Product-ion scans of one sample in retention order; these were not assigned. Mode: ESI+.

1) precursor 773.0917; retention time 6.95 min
399.2873 (100), 400.2912 (22), 359.2943 (17), 755.5295 (6), 360.2971 (4), 756.5306 (3), 401.2948 (3), 357.2777 (3), 341.2820 (2), 557.4118 (2), 394.3320 (2), 757.5412 (2), 557.9173 (1), 361.3029 (1), 417.2965 (1)

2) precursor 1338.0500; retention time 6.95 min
773.0791 (100), 772.5740 (89), 961.2271 (50), 773.5810 (47), 961.7293 (43), 960.7274 (39), 962.2271 (20), 774.0805 (19), 962.7302 (8), 774.5761 (7), 587.4404 (7), 775.5893 (5), 764.0697 (4), 775.0461 (4), 587.9434 (4), 963.7260 (3), 776.5849 (3), 359.2955 (3), 776.0588 (3), 773.4639 (2), 963.2067 (2), 782.5829 (2)

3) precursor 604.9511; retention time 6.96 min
359.2948 (100), 360.2988 (25), 415.2517 (17), 357.2793 (14), 433.2663 (14), 341.2845 (7), 397.2441 (7), 451.2709 (6), 249.1835 (6), 163.1479 (6), 263.1996 (6), 95.0840 (5), 149.1312 (5), 358.2812 (5), 177.1624 (5), 83.0853 (4), 195.1377 (4), 135.1160 (4), 361.2990 (4), 203.1806 (4), 109.1021 (4), 323.2742 (4)

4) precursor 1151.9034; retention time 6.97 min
399.2874 (100), 400.2896 (21), 359.2941 (18), 772.5764 (10), 773.0751 (9), 775.5844 (7), 736.5557 (6), 557.4095 (6), 773.5789 (5), 360.2978 (5), 763.5717 (4), 737.5571 (4), 737.0536 (4), 557.9111 (4), 764.0735 (3), 776.5856 (3), 774.0851 (3), 587.9367 (3), 401.2933 (3), 587.4366 (2), 755.5328 (2), 1113.8312 (2)

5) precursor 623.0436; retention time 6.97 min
540.0060 (100), 477.9883 (22), 558.0164 (21), 455.9890 (18), 475.9950 (18), 393.9710 (14), 541.0169 (8), 415.9715 (7), 331.9528 (6)

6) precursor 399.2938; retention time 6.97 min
359.2937 (100), 323.2755 (74), 149.1325 (56), 135.1160 (53), 109.1012 (45), 95.0854 (43), 195.1374 (33), 121.1009 (32), 341.2821 (30), 360.2960 (30), 163.1486 (29), 177.1617 (25), 213.1675 (22), 181.1232 (20), 81.0682 (19), 215.1782 (17), 249.1841 (16), 161.1336 (16), 189.1637 (16), 342.2889 (16), 203.1793 (15), 187.1476 (15)

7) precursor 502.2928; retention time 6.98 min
451.2731 (100), 433.2618 (68), 415.2518 (51), 452.2768 (29), 397.2408 (23), 434.2663 (18), 499.3761 (17), 124.0385 (13), 416.2549 (13), 500.3810 (10), 398.2464 (7), 453.2823 (6), 125.0442 (5), 417.2570 (4), 435.2680 (4), 469.3632 (4), 469.2787 (4), 437.2546 (2), 455.2663 (1), 163.1491 (1), 470.2915 (1), 470.3813 (1)

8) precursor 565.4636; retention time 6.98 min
359.2959 (100), 360.2978 (27), 341.2841 (15), 163.1495 (12), 323.2751 (8), 149.1317 (8), 249.1908 (6), 209.1534 (6), 195.1359 (6), 563.3416 (5), 342.2872 (5), 324.2817 (4), 181.1234 (4), 562.3772 (4), 191.1853 (3), 361.3030 (3), 95.0879 (3), 205.1940 (3), 209.0806 (3), 235.1697 (3), 177.1607 (3), 263.2032 (3)

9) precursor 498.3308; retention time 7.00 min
451.2731 (100), 124.0392 (94), 433.2636 (76), 415.2531 (47), 397.2403 (20), 452.2729 (14), 125.0408 (9), 416.2573 (9), 469.2799 (5), 398.2388 (4), 434.2661 (4), 469.3644 (4), 480.3101 (3), 357.2750 (2), 275.2041 (2), 215.1802 (2), 369.0327 (2), 207.1415 (2), 482.3429 (2), 80.0483 (2), 221.1517 (2), 415.2104 (2)

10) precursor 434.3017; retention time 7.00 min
271.2048 (100), 253.1973 (85), 289.2147 (52), 161.1321 (36), 272.2057 (22), 147.1145 (20), 254.1969 (16), 173.1338 (15), 121.1025 (15), 397.2345 (14), 179.0367 (14), 196.0652 (13), 416.2532 (11), 415.2509 (11), 290.2222 (11), 359.2977 (11), 145.1005 (11), 109.0998 (9), 162.1379 (9), 105.0702 (9), 283.2433 (9), 159.1147 (9)

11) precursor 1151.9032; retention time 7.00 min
399.2886 (100), 400.2899 (27), 359.2952 (11), 557.4105 (6), 401.2926 (5), 775.5767 (5), 737.0576 (4), 557.9172 (4), 360.3016 (3), 773.0809 (3), 736.5611 (3), 764.0811 (3), 509.2685 (2), 1113.8197 (2), 772.5749 (2), 763.5878 (2), 357.2803 (2), 755.5268 (2), 773.5508 (2), 776.5854 (2), 395.2210 (1), 400.1192 (1)

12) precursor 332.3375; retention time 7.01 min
91.0542 (100), 240.2684 (89), 241.2749 (10), 58.0659 (8), 330.3138 (7), 121.1009 (5), 121.0001 (5), 92.0559 (4), 162.9293 (4)

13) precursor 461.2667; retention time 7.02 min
451.2712 (100), 433.2643 (83), 415.2508 (60), 397.2419 (45), 452.2735 (28), 416.2529 (27), 398.2453 (20), 165.0901 (18), 434.2664 (18), 453.2707 (9), 95.0869 (8), 121.1009 (7), 435.2946 (6), 111.0781 (6), 149.1320 (5), 188.9175 (5), 403.2290 (5), 119.0875 (5), 459.3328 (5)

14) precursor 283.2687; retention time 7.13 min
93.0691 (100), 83.0853 (65), 97.0653 (63), 121.1009 (55), 81.0698 (54), 107.0850 (53), 69.0696 (52), 95.0849 (48), 97.1013 (44), 79.0548 (36), 109.1001 (32), 135.1153 (31), 91.0542 (24), 67.0545 (15), 71.0850 (14), 149.1311 (14), 111.0798 (12), 105.0684 (12), 70.0741 (10), 111.1184 (10), 139.1137 (9), 83.0526 (9)

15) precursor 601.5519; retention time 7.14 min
283.2631 (100), 265.2529 (99), 247.2420 (63), 266.2560 (23), 284.2655 (17), 163.1474 (15), 153.1272 (15), 149.1324 (14), 139.1119 (14), 181.1578 (13), 135.1160 (13), 167.1423 (13), 195.1734 (12), 248.2452 (12), 177.1634 (12), 125.0967 (11), 185.1535 (11), 191.1794 (10), 199.1693 (10), 171.1390 (10), 213.1856 (10), 97.1012 (9)

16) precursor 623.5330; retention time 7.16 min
622.0291 (100), 323.2560 (65), 324.2592 (12), 540.0062 (8), 477.9889 (3), 558.0171 (2), 359.2611 (2), 393.9711 (2), 325.2608 (1), 455.9882 (1), 475.9956 (1), 413.9788 (1)

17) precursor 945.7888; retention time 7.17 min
345.2377 (100), 640.4915 (21), 641.4933 (20), 346.2402 (19), 643.4818 (9), 639.4833 (5), 645.5000 (4), 642.4891 (4), 644.4865 (3), 323.2568 (3), 646.5057 (2), 347.2465 (2), 359.2335 (2), 358.2341 (2), 357.2341 (1), 375.2429 (1)

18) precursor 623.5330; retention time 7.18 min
622.0288 (100), 323.2561 (20), 540.0059 (9), 324.2580 (3), 558.0195 (3), 477.9891 (3), 475.9941 (2), 455.9902 (2), 393.9721 (1), 541.0137 (1)

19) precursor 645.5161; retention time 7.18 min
345.2379 (100), 346.2405 (16), 346.2689 (11), 361.2202 (4), 347.2699 (4), 357.2295 (3), 625.5085 (3), 343.2144 (3), 380.2415 (2), 117.0962 (2), 185.0869 (2), 369.2230 (2), 196.0200 (2), 340.2206 (2), 343.2665 (2), 375.2408 (2), 262.2286 (2)

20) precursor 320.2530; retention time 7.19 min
149.1342 (100), 135.1178 (88), 95.0846 (83), 81.0690 (80), 121.1004 (67), 247.2386 (63), 273.1353 (58), 255.1283 (53), 125.0947 (49), 204.7874 (49), 259.1223 (47), 83.0837 (45), 223.0967 (44), 228.1402 (42), 97.9945 (41)

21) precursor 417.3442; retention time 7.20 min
137.0595 (100), 339.2201 (32), 321.2086 (19), 415.3322 (12), 357.2304 (12), 207.1017 (8), 340.2246 (8), 177.0885 (7), 203.1085 (7), 109.0651 (6), 138.0637 (5), 81.0697 (5), 227.1437 (5), 189.0963 (4), 322.2046 (3), 191.1030 (3)

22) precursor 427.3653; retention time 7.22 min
339.2213 (100), 357.2302 (67), 321.2111 (40), 340.2190 (18), 375.2443 (14), 177.1658 (13), 322.2155 (12), 161.1324 (12), 95.0853 (11), 147.1160 (10), 121.1004 (10), 175.1465 (9), 409.3478 (9), 358.2355 (8), 109.1010 (8), 133.1005 (8), 189.1636 (7), 219.1709 (7), 119.0812 (6), 159.1163 (6), 201.1616 (5), 241.1942 (5)

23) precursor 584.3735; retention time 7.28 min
561.3464 (100), 579.3566 (36), 562.3511 (32), 543.3318 (17), 580.3592 (13), 544.3353 (12), 563.3484 (7), 581.3632 (4), 545.3643 (3), 84.9591 (3), 564.3571 (2), 142.9411 (2), 487.3283 (2), 565.3371 (1), 481.3647 (1), 107.0881 (1), 525.3292 (1)

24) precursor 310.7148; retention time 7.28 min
240.1634 (100), 231.1581 (52), 249.1680 (32), 97.9907 (16), 222.1512 (13), 161.1322 (10), 123.1164 (9), 201.1639 (9), 135.1180 (9), 95.0851 (8), 175.1470 (8), 189.1655 (6), 81.0687 (6), 121.1005 (6), 109.0998 (6), 232.1631 (6), 107.0844 (5), 163.1478 (5), 105.0686 (5), 147.1177 (5), 56.9645 (4), 250.1731 (4)

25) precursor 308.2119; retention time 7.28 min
240.1625 (100), 231.1586 (65), 249.1715 (37), 135.1170 (22), 95.0860 (19), 159.1169 (14), 97.9896 (13), 121.1019 (13), 147.1179 (13), 222.1519 (13), 189.1644 (12), 258.1754 (12), 185.1312 (11), 93.0681 (10), 105.0707 (10), 215.1791 (9), 109.1021 (9), 149.1321 (9), 233.1890 (8), 107.0844 (8), 133.1029 (7), 123.1154 (7)

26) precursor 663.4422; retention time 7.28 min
561.3466 (100), 97.0655 (68), 173.1245 (59), 580.3580 (53), 73.0057 (51), 632.3826 (50)

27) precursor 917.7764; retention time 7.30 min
441.3720 (100), 423.3626 (45), 442.3770 (31), 424.3673 (14), 383.3331 (7), 207.1720 (6), 215.1788 (6), 443.3816 (6), 203.1796 (6), 221.1923 (6), 405.3501 (5), 219.1729 (5), 195.1710 (5), 233.1895 (5), 247.2069 (4), 217.1939 (4), 177.1620 (4), 193.1593 (3), 425.3692 (3), 384.3366 (3), 229.1912 (3), 163.1478 (3)

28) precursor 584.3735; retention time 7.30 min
561.3469 (100), 579.3581 (59), 562.3498 (41), 543.3378 (23), 580.3586 (19), 544.3424 (9), 563.3536 (8), 545.3497 (2), 533.3447 (2), 201.1624 (2), 515.3489 (2), 84.9596 (2), 205.1779 (2), 482.3715 (2), 561.2428 (2), 569.3145 (2), 123.0131 (1)

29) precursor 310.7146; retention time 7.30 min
240.1633 (100), 231.1586 (54), 249.1699 (21), 135.1164 (15), 97.9913 (14), 189.1642 (10), 95.0850 (9), 121.0998 (9), 222.1550 (9), 109.1018 (9), 93.0699 (8), 147.1168 (7), 149.1305 (6), 161.1322 (6), 133.1011 (6), 56.9649 (6), 107.0839 (6), 201.1629 (6), 139.0193 (5), 215.1803 (5), 116.0020 (5), 175.1496 (5)

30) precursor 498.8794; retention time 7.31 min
487.8672 (100), 496.3669 (88), 487.3646 (83), 496.8699 (71), 497.3646 (43), 497.3189 (41), 423.3658 (39), 488.3730 (28), 478.3527 (26), 441.3717 (19), 189.1612 (18), 479.3234 (17), 470.3538 (16), 147.1197 (15), 217.1873 (14), 488.8569 (14), 121.1073 (13), 442.3714 (13), 226.9549 (11), 496.3100 (10)

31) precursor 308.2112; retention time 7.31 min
240.1633 (100), 231.1591 (81), 249.1673 (31), 97.9911 (19), 109.1011 (17), 135.1162 (11), 191.1798 (10), 147.1149 (9), 133.1013 (9), 177.1583 (9), 93.0700 (9), 121.1012 (9), 215.1817 (9), 161.1334 (7), 105.0704 (7), 159.1182 (7), 175.1460 (6), 187.1459 (6), 229.1949 (6), 95.0856 (6), 258.1739 (6), 173.1314 (6)

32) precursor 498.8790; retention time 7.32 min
496.3658 (100), 487.8712 (95), 487.3662 (93), 497.3326 (86), 441.3695 (82), 496.8742 (62), 423.3700 (59), 488.3687 (51), 442.3722 (45), 479.3097 (41), 232.1467 (41), 321.2355 (41)

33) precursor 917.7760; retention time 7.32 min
441.3711 (100), 423.3638 (45), 442.3762 (20), 457.1303 (11), 247.2043 (10), 424.3670 (10), 207.1756 (10), 221.1878 (10), 203.1825 (8), 796.5778 (8), 455.0914 (7), 187.1456 (7), 383.3317 (7), 405.3565 (7), 479.1871 (6), 219.1695 (6), 464.1558 (5), 245.1849 (5)

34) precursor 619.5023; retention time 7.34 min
321.2402 (100), 322.2439 (21), 540.0075 (8), 558.0145 (2), 477.9928 (2), 323.2462 (2), 393.9696 (1), 475.9935 (1)

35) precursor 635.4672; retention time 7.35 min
355.2171 (100), 373.2257 (59), 337.2048 (40), 356.2193 (21), 374.2297 (8), 338.2112 (5), 321.2370 (4), 357.2169 (4), 343.2209 (3), 375.2322 (3), 633.4203 (2), 358.2180 (2), 322.2387 (1), 337.1614 (1), 149.1384 (1), 451.2788 (1), 359.1971 (1)

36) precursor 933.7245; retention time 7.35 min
635.4573 (100), 636.4595 (46), 343.2233 (14), 637.4575 (6), 373.2251 (3), 355.2153 (2), 481.3587 (2), 639.4448 (2), 638.4673 (2), 641.4792 (1), 555.2458 (1)

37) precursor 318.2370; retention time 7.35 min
141.1293 (100), 107.0848 (69), 135.1180 (67), 83.0864 (67), 81.0698 (59), 109.1025 (56), 176.1607 (52), 123.1163 (48), 189.0778 (44), 71.0857 (43), 159.1155 (42), 119.0888 (40), 165.1273 (38), 101.0626 (35), 175.1472 (35), 72.0881 (34), 221.2252 (33), 139.9859 (32), 276.1195 (31), 116.9703 (31), 299.2568 (30), 246.2290 (30)

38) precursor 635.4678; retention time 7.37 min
355.2135 (100), 373.2268 (63), 337.2068 (35), 374.2312 (15), 633.4196 (9), 356.2191 (8), 569.3300 (6), 321.2385 (6), 632.4545 (6), 338.2093 (5), 633.4723 (5), 343.2244 (4)

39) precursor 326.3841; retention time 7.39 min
186.2211 (100), 187.2247 (34), 184.2060 (18), 185.2075 (12), 158.9832 (11)

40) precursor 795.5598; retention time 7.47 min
412.8778 (100)

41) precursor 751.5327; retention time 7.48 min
590.4232 (100), 466.9072 (86)

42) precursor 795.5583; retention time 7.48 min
333.2374 (100), 471.3481 (91), 226.9511 (73)

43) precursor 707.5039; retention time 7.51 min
226.9490 (100), 237.0493 (53)

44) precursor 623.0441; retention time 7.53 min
540.0067 (100), 477.9879 (39), 558.0171 (32), 619.4445 (29), 620.4448 (27), 475.9964 (20), 455.9862 (16), 393.9710 (12), 413.9749 (12), 415.9747 (11), 331.9520 (8), 621.4423 (8), 351.9612 (8), 269.9375 (6), 541.0085 (6), 291.9400 (5), 373.9657 (4), 287.9474 (4), 457.9833 (4), 125.9891 (4)

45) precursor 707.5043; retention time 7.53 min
707.4940 (100), 705.4445 (4), 644.0070 (3)

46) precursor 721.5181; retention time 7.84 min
721.5077 (100), 591.3936 (4)

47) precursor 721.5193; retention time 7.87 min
662.3190 (100)

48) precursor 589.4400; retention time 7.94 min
393.1956 (100), 412.3645 (100), 519.2698 (97), 411.3539 (95), 520.2619 (93)

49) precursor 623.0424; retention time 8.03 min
540.0073 (100), 477.9892 (38), 558.0172 (30), 393.9707 (26), 455.9884 (18), 475.9944 (17), 415.9725 (15), 413.9785 (14), 331.9557 (10), 541.0125 (10), 351.9545 (8), 325.2111 (6), 343.1931 (6), 391.9758 (5), 289.9413 (5), 476.9998 (5), 559.0240 (4), 416.9656 (4), 248.9843 (4)

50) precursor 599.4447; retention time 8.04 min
337.2050 (100), 319.1951 (42), 338.2062 (15), 355.2153 (11), 320.1970 (10), 356.2216 (5), 339.2121 (3), 325.2158 (3), 179.1055 (2), 341.2006 (2), 295.7166 (2), 357.2396 (2), 361.2184 (2)

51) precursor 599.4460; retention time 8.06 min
337.2043 (100), 319.1942 (38), 355.2131 (17), 338.2056 (14), 339.2130 (4), 356.2185 (4), 320.1953 (3), 597.4531 (3)

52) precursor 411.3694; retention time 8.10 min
109.1007 (100), 95.0852 (74), 133.1016 (69), 121.1009 (64), 175.1482 (64), 203.1792 (56), 189.1627 (48), 119.0848 (48), 147.1166 (43), 149.1324 (41), 123.1172 (41), 135.1159 (40), 107.0854 (39), 105.0699 (35), 161.1320 (29), 177.1635 (28), 93.0704 (28), 191.1777 (26), 145.1004 (24), 257.2273 (22), 187.1453 (22), 81.0694 (20)

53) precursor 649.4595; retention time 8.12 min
337.2707 (100), 338.2747 (27), 369.2076 (14), 370.2110 (6), 375.2321 (4), 337.2099 (3), 647.4888 (3), 647.4494 (2)

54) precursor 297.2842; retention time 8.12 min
93.0701 (100), 69.0699 (92), 95.0849 (79), 107.0855 (79), 79.0539 (75), 135.1167 (69), 81.0694 (66), 83.0860 (66), 121.1009 (64), 109.1004 (62), 97.0647 (50), 67.0542 (40), 91.0540 (39), 111.0795 (34), 97.1000 (33), 149.1317 (33), 83.0490 (18), 111.1155 (16), 125.0958 (16), 163.1501 (15), 105.0695 (15), 139.1129 (14)

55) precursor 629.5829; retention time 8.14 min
297.2783 (100), 265.2535 (58), 247.2404 (34), 337.2049 (26), 298.2832 (19), 266.2559 (18), 248.2422 (15), 319.1950 (15), 135.1202 (10), 121.1002 (8), 149.1320 (7), 213.1834 (6), 137.1327 (6), 209.1895 (6), 185.1515 (5), 195.1772 (5), 124.0872 (5), 177.1669 (5), 123.1171 (5), 157.1239 (5), 109.1019 (5), 355.0655 (5)

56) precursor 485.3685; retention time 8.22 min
483.3825 (100), 133.0992 (41)

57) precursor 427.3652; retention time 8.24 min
165.0909 (100), 149.0960 (19), 166.0939 (16), 205.1204 (14), 175.1127 (13), 203.1063 (11), 191.1084 (9), 177.0907 (8), 216.1143 (7), 135.0841 (7), 189.0952 (6), 119.0842 (6), 97.1007 (6), 204.1108 (5), 159.1186 (5), 69.0689 (5), 134.0668 (4), 123.1162 (4), 83.0835 (4), 121.0960 (4), 151.0741 (4), 178.1662 (4)

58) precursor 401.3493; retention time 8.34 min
137.0593 (100), 177.0902 (30), 163.0758 (11), 138.0625 (9), 109.0635 (7), 178.0961 (6), 139.0676 (6), 79.0542 (3), 71.0847 (3), 162.0675 (3)

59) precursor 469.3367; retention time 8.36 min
187.0370 (100), 188.0397 (15), 409.2523 (6), 209.0784 (6), 185.0611 (5)

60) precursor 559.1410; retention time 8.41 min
501.3853 (100), 302.2146 (95), 225.0480 (86), 441.3234 (70), 73.0494 (65), 285.0460 (65)

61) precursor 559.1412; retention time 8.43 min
357.0696 (100), 225.0599 (88), 287.0033 (61), 227.0362 (56), 223.0629 (53), 355.0648 (51), 224.0566 (47), 356.0742 (46), 299.0585 (40), 300.0617 (39), 286.0111 (35), 268.9964 (31), 283.0565 (31), 362.0326 (30), 284.9926 (29), 359.0671 (29), 208.0364 (25), 358.0575 (24), 557.4667 (23), 73.0442 (22), 319.1951 (22)

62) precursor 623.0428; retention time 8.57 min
540.0071 (100), 477.9907 (36), 558.0155 (33), 393.9706 (26), 475.9933 (25), 455.9880 (24), 541.0077 (15), 413.9764 (14), 415.9763 (12), 457.9859 (11), 351.9577 (7), 478.9891 (6), 292.9203 (5), 373.9632 (5), 331.9515 (5)

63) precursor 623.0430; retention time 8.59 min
540.0054 (100), 477.9872 (37), 558.0143 (29), 455.9899 (20), 393.9702 (17), 541.0108 (16), 475.9976 (15), 413.9773 (13), 415.9757 (7), 333.9507 (6), 351.9584 (6), 309.9529 (5), 331.9498 (5), 352.9443 (5)

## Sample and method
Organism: Homo sapiens
Mass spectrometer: maXis
Preparation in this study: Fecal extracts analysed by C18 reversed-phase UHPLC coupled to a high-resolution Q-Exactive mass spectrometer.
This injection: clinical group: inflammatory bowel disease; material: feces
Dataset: IBD Severity Part 2 Human Samples
